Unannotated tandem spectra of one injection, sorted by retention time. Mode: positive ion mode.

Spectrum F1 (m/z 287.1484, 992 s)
59.0621|18
104.9927|15
106.9646|12
110.9053|6
113.0600|37
116.9683|67
128.0633|7
128.9537|6
141.9449|12
142.9342|6
146.9121|15
150.1271|6
150.9554|15
152.9546|8
166.9613|11
166.9838|6
166.9944|7
167.0239|9
182.9711|7
184.9941|8
185.9778|6
193.0034|9
195.0007|11
203.1380|12
226.9155|6
226.9776|10
227.0220|27
227.0610|7
241.1597|8
252.2039|21
252.9707|14
269.1521|11
270.2176|25
270.2504|14
270.2820|32
287.1489|100

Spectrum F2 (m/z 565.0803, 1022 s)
116.9682|3
195.0358|25
268.9494|3
310.9967|5
329.0078|13
353.0446|3
371.0541|100
565.0834|10

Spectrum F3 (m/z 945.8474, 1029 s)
59.0622|7
195.0367|1
627.8228|1
685.7416|1
709.6799|1
737.7501|1
737.9150|1
748.6309|1
781.8340|1
783.5714|1
783.6108|1
807.6994|1
823.8172|1
841.7805|1
841.8235|1
860.5583|1
883.8138|1
885.5619|2
885.8060|1
901.5261|1
942.7940|1
945.8557|100

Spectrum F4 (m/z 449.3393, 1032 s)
59.0624|94
116.9676|5
195.0350|27
196.0387|5
197.0416|4
217.0194|2
239.0026|6
253.0870|4
254.0940|5
254.9612|2
255.0943|8
255.1224|3
272.9752|6
284.9655|5
293.0068|3
318.9915|2
328.9694|2
329.0052|2
344.9529|3
361.0269|8
362.8854|3
364.9052|2
368.3362|4
388.9286|2
388.9562|4
389.0245|6
391.0799|4
443.9507|2
449.3417|100

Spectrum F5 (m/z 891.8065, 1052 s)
59.0624|5
578.5292|1
590.5161|1
591.5351|4
592.5368|10
603.5295|2
604.5375|4
606.5511|1
618.5475|1
747.5004|1
806.5706|4
809.5794|1
891.8121|100

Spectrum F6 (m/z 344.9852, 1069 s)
59.0626|4
104.9927|27
138.9677|2
180.9778|7
181.0146|26
199.0250|12
225.0052|4
241.0706|4
262.9814|100
285.0631|3
328.0831|18
344.9849|80

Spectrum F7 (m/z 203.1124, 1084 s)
82.9992|100
84.0016|5
95.0655|3
96.0644|3
98.0956|7
98.9766|8
101.0088|73
101.9505|10
102.9688|5
109.0756|2
111.0025|11
119.0201|12
123.0553|5
125.0185|8
125.0708|11
125.0911|4
128.0595|3
129.0781|4
137.0700|6
143.0209|26
143.0562|56
143.0783|3
144.0253|3
151.0820|2
155.0800|17
161.0287|6
161.0643|18
167.0815|30
168.1068|2
185.0905|9

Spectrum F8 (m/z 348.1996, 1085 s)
69.0332|6
88.0794|5
98.9814|4
113.0601|100
116.9702|4
183.9900|5
228.0114|3
252.9951|9
276.8990|32
287.9884|6
313.2660|20
331.1725|27
331.2681|7
348.2035|66

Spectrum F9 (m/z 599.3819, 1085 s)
73.0673|1
87.0467|2
89.0616|7
124.0801|1
133.0860|11
159.0996|1
177.1118|8
195.0371|2
199.1243|1
219.1248|3
221.1377|4
243.1507|2
265.1671|2
309.1892|4
353.2123|3
374.9195|2
374.9716|5
397.2480|2
416.9247|2
434.9200|1
441.2567|1
478.8844|1
478.9246|3
478.9663|1
479.2088|1
485.3052|1
518.3444|1
529.3139|1
538.9574|2
539.0606|1
568.8535|2
582.3544|5
590.8688|26
591.3679|2
597.4606|1
599.3820|100

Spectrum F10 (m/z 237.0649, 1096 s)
88.9373|6
98.9759|21
114.9522|5
116.9682|100
134.9784|9
152.9890|2
158.9965|10
159.0326|7
195.0363|83
219.0555|2

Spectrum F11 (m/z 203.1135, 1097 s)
59.0628|2
82.9988|97
84.0005|5
95.0619|7
96.0699|4
98.9755|4
100.9721|3
101.0081|100
101.9493|9
101.9738|5
102.9681|4
111.0062|13
119.0215|10
125.0194|4
125.0703|17
137.0731|9
142.0412|4
142.9765|4
143.0189|22
143.0315|6
143.0550|73
143.9981|3
155.0807|8
161.0668|21
161.9723|2
162.0055|5
167.0832|10
185.0920|6
185.1051|5
185.1319|3
186.0508|2
190.0396|4

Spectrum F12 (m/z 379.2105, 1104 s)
98.9755|3
149.0238|5
154.9325|7
172.9433|8
196.9435|12
198.9589|4
214.9542|100
216.9485|6
220.9454|2
232.9654|9
256.9645|24
257.0004|12
257.9688|6
258.9630|41
260.9571|4
274.9742|3
275.0117|8
276.9562|3
276.9759|4
280.0954|6
298.9535|6
318.9466|3
318.9750|2
319.0024|9

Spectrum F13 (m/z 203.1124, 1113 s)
59.0629|2
82.9982|88
83.9989|3
95.0595|4
96.0696|4
98.9751|5
101.0083|100
101.9506|7
101.9718|4
102.9696|2
103.0045|2
109.0785|2
111.0047|10
119.0203|14
123.0555|4
125.0237|5
125.0707|10
128.0708|4
142.9774|4
143.0180|23
143.0331|3
143.0543|68
155.0823|4
161.0302|4
161.0652|20
162.0063|2
167.0791|5
170.1113|3
173.1040|3
185.0920|7
186.0485|3
203.1099|16

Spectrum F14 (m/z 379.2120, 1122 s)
98.9761|3
149.0225|7
154.9319|8
172.9431|7
196.9443|12
198.9590|3
214.9536|100
216.9507|4
232.9644|9
256.9639|20
257.0006|12
257.9672|5
258.9630|41
260.9595|2
274.9756|3
275.0092|10
276.9601|3
276.9814|3
279.0952|2
280.0970|4
298.9533|3
319.0031|9

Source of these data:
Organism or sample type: Homo sapiens
Sample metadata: strain: Huh-7; material: cultured liver cells; method: positive mode QTOF
Data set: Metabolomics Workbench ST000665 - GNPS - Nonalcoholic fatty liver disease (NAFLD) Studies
